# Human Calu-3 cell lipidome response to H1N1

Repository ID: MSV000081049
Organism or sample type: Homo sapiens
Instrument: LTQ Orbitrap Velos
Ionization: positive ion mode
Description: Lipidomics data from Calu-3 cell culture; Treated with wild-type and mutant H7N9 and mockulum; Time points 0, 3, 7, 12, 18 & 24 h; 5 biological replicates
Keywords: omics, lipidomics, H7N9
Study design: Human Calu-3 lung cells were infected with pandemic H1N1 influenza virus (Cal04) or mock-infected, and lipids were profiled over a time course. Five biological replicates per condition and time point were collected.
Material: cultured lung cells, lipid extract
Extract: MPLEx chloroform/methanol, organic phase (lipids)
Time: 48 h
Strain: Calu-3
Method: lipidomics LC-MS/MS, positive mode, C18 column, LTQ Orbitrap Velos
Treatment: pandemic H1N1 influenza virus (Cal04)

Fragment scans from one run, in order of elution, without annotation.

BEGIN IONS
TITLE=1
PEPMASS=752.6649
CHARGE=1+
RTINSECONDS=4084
290.059 18
361.280 15
362.385 14
365.290 16
392.452 42
393.342 21
413.351 15
453.952 25
472.446 18
480.532 18
494.449 16
522.485 16
525.569 26
526.455 18
535.886 18
538.626 19
572.500 21
578.361 15
591.449 15
612.593 30
627.819 14
628.690 14
629.694 17
630.981 21
648.251 18
654.633 16
655.659 59
693.436 29
694.665 67
695.728 24
709.721 18
710.651 95
734.830 26
735.730 100
736.649 30
743.041 14
END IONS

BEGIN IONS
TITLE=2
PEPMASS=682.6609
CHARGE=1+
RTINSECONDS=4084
251.176 13
267.110 19
289.224 11
295.300 7
304.827 19
385.252 8
409.484 8
423.450 25
426.373 27
441.376 13
443.523 12
445.270 12
456.449 18
465.275 9
501.229 12
502.573 46
503.601 16
545.427 8
551.617 17
557.287 20
557.966 8
559.776 32
561.296 33
563.747 100
570.667 11
582.982 8
584.955 9
595.472 13
611.402 21
625.306 27
625.992 23
647.553 25
654.791 10
664.510 23
665.460 56
667.036 64
END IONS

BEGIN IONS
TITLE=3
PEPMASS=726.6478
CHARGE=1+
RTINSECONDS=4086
95.084 20
97.100 6
109.100 16
111.115 3
121.099 2
123.115 13
127.110 5
133.083 2
137.131 5
141.125 10
155.141 2
165.162 2
183.171 2
211.203 2
221.224 2
225.218 2
239.233 13
313.269 2
337.268 5
363.284 8
364.257 2
425.356 12
439.372 23
453.387 100
467.402 22
481.418 29
495.432 5
509.449 10
523.463 10
537.479 14
542.476 2
543.483 3
551.494 35
565.511 21
667.473 2
708.701 3
END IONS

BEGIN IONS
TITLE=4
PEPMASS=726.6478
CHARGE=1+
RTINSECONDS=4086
190.165 7
208.814 3
234.205 3
360.302 5
371.949 4
374.401 7
386.247 4
401.009 6
404.401 3
432.422 3
445.466 4
462.547 16
465.230 4
473.317 9
474.318 8
489.269 8
532.457 18
542.346 16
551.507 10
558.437 5
599.396 3
625.957 4
628.588 8
653.687 11
663.401 8
665.568 10
667.994 52
668.701 37
670.595 25
684.746 17
685.653 17
696.777 5
709.626 100
718.514 28
723.294 13
END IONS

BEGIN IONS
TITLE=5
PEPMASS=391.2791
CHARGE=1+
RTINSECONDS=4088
107.102 1
109.121 2
137.184 3
149.011 100
167.005 19
177.170 1
186.964 2
207.239 3
234.150 3
251.168 2
253.158 4
259.906 2
261.233 24
265.335 1
278.014 5
279.125 72
281.168 4
289.304 3
291.052 1
293.339 3
305.171 1
329.355 2
333.341 4
335.314 4
347.303 4
348.122 1
349.208 3
363.391 7
373.370 27
374.230 6
375.119 2
END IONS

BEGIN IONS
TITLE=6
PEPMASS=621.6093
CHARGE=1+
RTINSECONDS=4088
95.084 45
97.100 37
99.078 3
99.116 19
109.100 41
111.115 18
113.131 15
123.115 24
125.131 6
127.146 8
137.131 12
141.162 7
151.146 6
200.144 3
239.233 24
257.243 7
297.275 20
313.299 4
314.020 2
353.336 6
381.367 5
408.949 3
433.148 9
621.607 100
END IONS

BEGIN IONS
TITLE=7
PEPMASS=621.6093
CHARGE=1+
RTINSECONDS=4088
113.029 15
151.095 16
169.172 41
197.195 44
207.258 12
225.254 24
239.285 64
241.080 10
252.723 9
263.296 16
271.307 17
277.157 11
281.265 58
295.037 11
297.336 57
347.427 100
353.742 9
368.340 10
369.124 15
381.746 53
423.208 12
433.261 14
434.225 27
452.512 14
486.656 14
509.257 11
521.730 15
543.663 13
561.008 9
562.250 21
565.348 93
593.556 19
604.052 34
604.753 24
605.466 12
616.418 10
END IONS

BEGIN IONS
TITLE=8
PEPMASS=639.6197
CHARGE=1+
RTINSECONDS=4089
147.090 5
177.093 13
250.225 7
269.088 4
283.345 85
301.108 6
311.153 5
327.177 12
332.155 5
336.932 8
339.384 5
341.957 10
369.126 17
373.387 11
383.283 12
402.189 4
442.933 15
457.900 4
461.469 27
483.437 7
502.609 7
522.822 14
527.236 19
537.307 11
556.454 22
560.622 18
580.543 7
582.232 5
583.393 96
597.286 14
610.754 11
616.801 10
621.616 96
622.744 100
623.724 14
627.053 10
END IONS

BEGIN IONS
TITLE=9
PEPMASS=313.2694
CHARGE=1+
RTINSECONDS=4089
91.053 1
95.084 11
97.100 4
101.059 1
103.074 1
109.100 8
111.043 1
111.115 1
117.090 1
123.115 4
125.131 1
129.053 1
137.131 2
149.021 1
151.146 1
165.161 1
183.099 1
185.093 1
221.223 1
239.233 4
257.244 13
313.270 100
END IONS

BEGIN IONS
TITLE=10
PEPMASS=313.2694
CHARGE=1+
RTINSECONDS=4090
95.120 13
97.084 11
103.102 1
117.108 1
121.122 2
123.075 9
129.105 2
137.136 12
149.133 2
153.073 2
169.174 2
171.087 2
177.130 3
183.134 9
185.121 3
193.087 1
201.041 4
205.089 13
209.140 4
221.201 19
239.259 60
240.304 3
241.249 1
242.271 1
247.043 1
253.229 14
254.179 2
257.246 100
258.254 1
266.236 1
267.259 8
271.220 6
272.136 1
277.162 6
295.284 31
296.266 6
END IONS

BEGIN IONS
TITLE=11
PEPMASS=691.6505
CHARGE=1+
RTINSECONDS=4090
93.069 16
95.084 100
96.088 13
97.064 5
97.100 76
98.103 6
107.084 12
109.100 66
110.103 7
111.080 5
111.115 36
119.083 4
121.099 33
122.103 4
123.115 33
125.094 5
125.131 8
135.115 33
136.119 4
137.130 11
139.110 7
149.130 19
151.145 5
163.146 7
165.162 5
184.071 59
185.075 9
247.239 9
264.122 4
265.249 16
293.300 4
301.309 4
339.285 10
563.854 4
660.317 4
691.655 25
END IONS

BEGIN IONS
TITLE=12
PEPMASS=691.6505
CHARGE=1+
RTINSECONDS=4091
148.108 1
183.969 5
247.128 1
265.302 5
266.148 2
283.333 2
309.349 1
321.238 2
333.376 2
339.327 23
340.253 2
341.311 1
360.421 1
371.359 1
373.421 1
421.356 2
426.894 1
431.509 1
445.366 1
473.856 1
546.458 2
565.375 2
566.500 1
579.464 2
599.710 4
617.782 2
620.408 1
635.629 3
645.435 2
647.547 2
656.235 2
673.665 100
674.510 8
675.767 2
END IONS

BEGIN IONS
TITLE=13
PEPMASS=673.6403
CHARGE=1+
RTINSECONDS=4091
93.069 4
95.084 29
97.064 1
97.100 100
107.084 4
109.100 25
111.079 1
111.115 55
121.100 11
123.115 13
125.094 1
125.131 14
135.115 10
137.130 6
139.110 2
139.146 2
149.130 6
151.146 4
163.146 3
165.161 4
177.161 2
179.177 2
191.177 2
193.192 1
205.192 1
207.207 1
233.223 1
247.239 6
265.249 9
323.290 5
373.378 2
391.387 4
398.987 1
673.639 20
END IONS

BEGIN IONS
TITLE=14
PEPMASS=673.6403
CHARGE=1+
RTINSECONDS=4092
149.077 3
151.153 3
163.208 2
165.182 3
191.220 2
193.210 3
205.157 2
209.212 3
219.241 5
221.144 4
233.291 5
247.263 7
261.278 4
265.295 6
275.322 6
279.334 3
289.343 4
303.298 2
307.300 3
317.377 3
321.356 3
323.381 4
335.316 3
373.412 58
391.439 100
405.481 4
419.657 2
578.660 2
613.715 2
614.710 2
619.393 2
630.326 3
645.614 2
655.677 17
656.547 7
657.580 4
END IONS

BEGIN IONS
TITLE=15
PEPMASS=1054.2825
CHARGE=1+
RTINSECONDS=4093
221.098 6
250.011 7
265.154 10
266.959 22
281.038 47
282.025 35
325.123 8
341.061 15
342.030 10
355.062 100
356.152 58
415.106 7
429.085 63
430.083 29
503.143 42
504.150 34
577.314 22
578.042 8
724.895 7
773.735 9
832.908 7
834.017 6
871.714 10
893.829 8
897.805 6
978.777 10
981.712 6
994.724 6
1011.338 13
1013.502 10
1019.339 7
1022.341 15
1025.648 6
1027.771 8
1037.134 49
1038.150 47
END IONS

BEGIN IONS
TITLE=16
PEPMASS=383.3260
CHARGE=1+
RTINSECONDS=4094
107.053 1
149.166 1
157.075 3
159.190 1
163.143 1
171.180 1
175.170 1
185.195 1
187.210 1
189.130 1
193.220 1
197.028 1
201.145 1
229.283 2
239.277 1
243.247 1
247.274 3
251.209 1
253.196 1
255.278 1
257.107 1
259.268 1
267.260 1
271.206 1
275.254 1
285.227 1
299.305 1
323.306 1
327.025 11
328.319 2
337.666 1
347.710 1
365.325 23
368.454 1
383.328 100
END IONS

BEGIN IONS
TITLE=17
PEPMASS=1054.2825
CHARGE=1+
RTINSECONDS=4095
249.181 6
264.977 16
266.979 25
267.713 4
281.116 41
285.005 2
311.357 3
331.002 4
341.060 20
355.065 100
389.183 3
429.185 77
503.169 36
504.435 5
589.450 3
603.789 3
605.499 5
606.580 12
623.162 4
708.628 5
730.476 5
810.429 4
893.005 5
947.436 4
966.638 3
967.465 4
994.297 7
1009.184 12
1012.299 5
1013.394 6
1018.118 12
1025.925 5
1027.699 6
1036.111 28
1037.053 52
1039.813 2
END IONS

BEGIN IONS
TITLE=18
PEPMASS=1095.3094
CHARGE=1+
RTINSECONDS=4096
308.309 14
329.011 33
330.962 17
388.070 42
389.068 59
390.083 100
391.114 20
425.111 61
450.122 42
451.120 53
643.275 18
645.636 14
646.785 57
647.894 19
737.854 15
771.709 14
813.458 18
880.703 34
940.095 16
961.979 15
971.197 14
993.018 17
1007.269 14
1009.178 19
1021.042 17
1024.141 22
1037.475 15
1048.265 15
1053.077 27
1054.314 15
1059.070 18
1065.414 26
1077.190 79
1078.112 85
1079.276 20
1087.625 18
END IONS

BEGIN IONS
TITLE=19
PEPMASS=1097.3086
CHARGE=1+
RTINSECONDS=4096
330.967 25
388.205 9
390.108 100
391.147 10
424.166 9
426.253 10
429.052 14
443.326 23
451.259 14
453.105 54
509.412 16
520.535 12
521.683 10
575.801 11
648.970 23
649.823 13
650.814 9
654.762 10
755.507 10
825.807 9
859.149 8
893.001 8
895.090 10
907.979 11
921.714 17
994.122 10
1007.770 10
1010.220 23
1031.887 9
1033.200 14
1037.638 30
1041.681 15
1053.135 16
1069.087 13
1079.034 61
1079.875 29
END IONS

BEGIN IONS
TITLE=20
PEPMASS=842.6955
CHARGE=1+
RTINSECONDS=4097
183.955 100
336.010 5
435.450 8
445.215 6
464.356 15
496.661 8
532.601 8
547.653 13
548.840 6
556.438 5
557.547 7
571.681 5
578.574 4
586.579 13
592.695 5
597.580 17
604.560 6
612.587 13
614.521 7
659.816 6
683.566 5
699.843 7
701.604 5
742.809 10
749.934 6
765.627 5
783.695 32
784.714 10
797.736 6
800.460 11
801.062 6
807.613 8
809.994 8
810.829 6
824.747 53
825.774 69
END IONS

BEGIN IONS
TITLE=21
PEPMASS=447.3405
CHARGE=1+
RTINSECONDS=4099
85.078 11
99.098 10
135.956 2
141.033 84
149.032 2
167.050 1
192.941 2
262.310 2
265.328 2
286.945 2
289.081 100
307.179 27
309.325 2
353.392 2
379.251 1
387.088 8
395.298 1
402.412 2
429.393 14
430.708 4
431.363 2
438.947 3
END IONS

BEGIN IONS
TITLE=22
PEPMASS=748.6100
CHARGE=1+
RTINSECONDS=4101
184.012 94
185.017 22
277.345 8
364.238 4
411.484 6
418.484 4
421.353 4
463.379 4
476.444 6
483.402 6
485.383 4
491.322 14
493.514 4
494.568 6
505.249 6
510.434 4
519.630 3
533.540 3
546.645 5
573.613 3
577.706 6
589.588 4
601.581 4
625.511 6
646.433 4
647.692 3
676.911 4
687.667 11
692.719 4
704.843 8
706.887 6
729.659 5
730.586 23
731.714 16
732.394 4
748.603 100
END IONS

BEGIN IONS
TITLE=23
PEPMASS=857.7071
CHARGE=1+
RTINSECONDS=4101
184.001 100
185.026 16
186.115 3
321.379 5
398.427 2
441.311 1
480.458 2
534.052 2
537.700 2
573.172 2
574.008 2
575.553 3
585.764 2
591.601 1
599.586 2
600.527 2
601.639 11
602.688 2
603.679 2
617.392 2
648.682 3
674.727 5
687.712 2
716.792 4
733.631 2
735.028 1
770.183 2
771.930 1
797.239 1
797.847 3
798.704 2
799.329 2
827.839 6
838.759 6
839.657 22
840.806 8
END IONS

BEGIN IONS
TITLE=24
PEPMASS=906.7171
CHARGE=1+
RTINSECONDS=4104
184.119 100
184.959 6
355.008 3
429.113 15
464.433 5
577.975 7
592.640 4
607.657 8
611.604 5
624.093 13
636.563 8
649.568 8
650.649 7
651.821 8
685.517 7
688.392 3
691.626 4
693.935 6
723.684 18
753.859 3
765.540 6
779.967 4
804.780 4
821.765 5
824.875 11
845.903 4
846.795 17
847.717 90
848.467 11
863.796 34
864.679 9
876.582 5
888.586 28
889.486 8
890.148 5
898.276 4
END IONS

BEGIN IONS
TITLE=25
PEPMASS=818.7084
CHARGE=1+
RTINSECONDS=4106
184.034 51
185.077 20
185.924 8
341.253 6
378.368 5
391.934 6
512.049 11
520.575 4
534.640 6
537.608 4
548.728 5
549.524 15
562.627 7
565.268 4
566.349 5
568.692 6
570.037 5
577.509 9
580.585 5
581.193 5
588.589 4
607.091 4
613.656 5
655.314 6
657.700 5
694.807 15
717.675 7
718.779 5
757.664 7
759.606 100
775.612 6
777.866 4
788.213 5
800.727 41
802.030 14
808.295 8
END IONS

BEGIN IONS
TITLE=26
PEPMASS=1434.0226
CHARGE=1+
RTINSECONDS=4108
465.340 21
491.296 25
567.648 32
643.503 29
789.522 17
855.473 35
873.708 21
912.943 18
991.803 54
1029.963 35
1035.233 22
1051.099 20
1069.799 28
1078.743 54
1080.842 32
1093.543 37
1106.052 33
1151.514 21
1157.538 23
1260.490 21
1264.104 23
1305.334 20
1309.278 48
1348.414 32
1360.259 26
1369.167 21
1373.482 31
1374.411 39
1375.214 22
1375.995 27
1389.478 18
1390.181 65
1397.488 21
1415.161 18
1416.596 80
1424.513 100
END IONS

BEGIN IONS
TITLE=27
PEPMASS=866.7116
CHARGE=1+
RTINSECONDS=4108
91.053 1
93.069 1
95.084 4
97.100 2
104.105 1
105.068 1
107.084 1
109.100 3
119.084 2
120.964 1
121.100 3
123.115 2
124.998 2
129.068 1
131.084 2
133.099 1
135.115 2
146.980 13
184.071 100
207.995 9
313.270 1
521.448 10
534.479 2
562.510 2
595.460 1
621.479 1
659.586 2
661.599 3
682.640 2
683.558 4
683.652 9
807.639 5
END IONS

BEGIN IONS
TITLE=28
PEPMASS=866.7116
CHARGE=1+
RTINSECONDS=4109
184.100 1
313.176 1
474.488 1
521.535 13
532.689 1
534.643 2
547.536 1
549.635 2
577.546 1
579.694 2
582.515 2
593.643 3
595.683 2
597.758 1
621.722 3
626.563 1
649.739 2
659.685 3
661.722 2
681.621 4
683.788 10
694.622 2
709.702 1
725.635 3
743.748 2
755.594 2
768.651 3
779.770 2
806.719 10
807.711 100
808.827 3
823.716 2
831.711 4
844.311 1
848.708 13
849.836 11
END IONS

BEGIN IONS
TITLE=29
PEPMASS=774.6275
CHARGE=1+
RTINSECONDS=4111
166.158 7
184.118 100
185.089 13
237.971 15
284.216 8
306.069 10
338.037 8
378.930 12
389.349 10
489.420 26
491.358 11
517.532 14
519.283 11
521.601 11
523.301 17
534.334 11
536.653 16
544.417 7
545.546 40
556.783 10
576.196 8
579.698 9
592.907 12
601.441 13
604.729 15
632.758 10
651.848 14
666.200 9
691.093 8
712.192 11
713.513 14
717.264 40
731.530 10
756.715 27
757.494 11
768.990 6
END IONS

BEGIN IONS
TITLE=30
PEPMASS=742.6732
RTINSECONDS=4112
95.084 11
97.100 3
109.100 8
111.115 3
123.115 8
137.130 2
146.979 7
155.141 3
183.172 3
184.071 100
186.962 2
205.808 2
211.203 4
212.206 3
239.233 4
240.238 6
299.810 2
304.154 2
441.379 3
467.402 21
468.406 64
469.409 63
479.057 3
495.434 15
496.436 49
497.440 61
523.464 8
524.468 27
525.470 43
537.515 12
551.499 3
552.496 14
553.500 25
559.495 4
601.506 7
683.487 37
END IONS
